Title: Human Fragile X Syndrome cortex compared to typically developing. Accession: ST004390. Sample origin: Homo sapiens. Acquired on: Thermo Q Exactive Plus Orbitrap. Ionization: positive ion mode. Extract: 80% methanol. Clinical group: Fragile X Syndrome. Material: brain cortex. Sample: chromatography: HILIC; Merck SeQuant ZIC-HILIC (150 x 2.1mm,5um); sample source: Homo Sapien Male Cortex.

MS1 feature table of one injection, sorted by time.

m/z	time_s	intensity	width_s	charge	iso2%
277.179	69	3.8e4	67	-	-
203.223	70	4.6e4	44	-	-
174.149	70	3.9e4	22	-	-
120.091	70	3.8e4	32	-	-
140.070	70	3.7e4	26	-	-
288.955	70	3.4e4	12	-	-
151.075	70	3.0e4	12	-	-
103.956	72	6.2e5	13	-	-
131.064	72	2.8e5	20	-	-
133.076	72	2.1e5	6	-	-
274.097	72	1.5e5	13	-	-
129.048	72	1.3e5	7	-	-
130.154	72	6.9e4	25	-	-
161.107	72	6.6e4	35	-	-
118.083	72	4.8e4	31	-	-
281.247	72	2.9e4	28	-	-
92.058	72	2.8e4	20	-	-
196.169	72	2.5e4	7	-	-
232.040	73	1.3e5	6	-	-
127.123	73	9.8e4	23	-	-
118.082	73	5.6e4	50	-	-
129.070	73	4.3e4	15	-	-
235.080	73	4.0e4	51	-	-
160.116	73	3.8e4	19	-	-
101.071	73	3.5e4	32	-	-
240.232	73	3.3e4	10	-	-
182.118	73	2.5e4	9	-	-
291.253	73	2.5e4	13	-	-
399.250	74	3.5e4	15	-	-
290.269	74	3.3e4	29	-	-
121.966	77	1.1e5	19	-	-
102.067	77	3.9e4	9	-	-
435.167	79	3.6e5	12	-	-
409.271	79	3.4e5	6	-	-
200.143	79	2.4e5	19	-	-
393.297	79	2.0e5	9	-	-
213.138	79	1.6e5	25	-	-
171.157	79	5.7e4	10	-	-
156.081	79	5.0e4	20	-	-
211.126	79	4.1e4	7	-	-
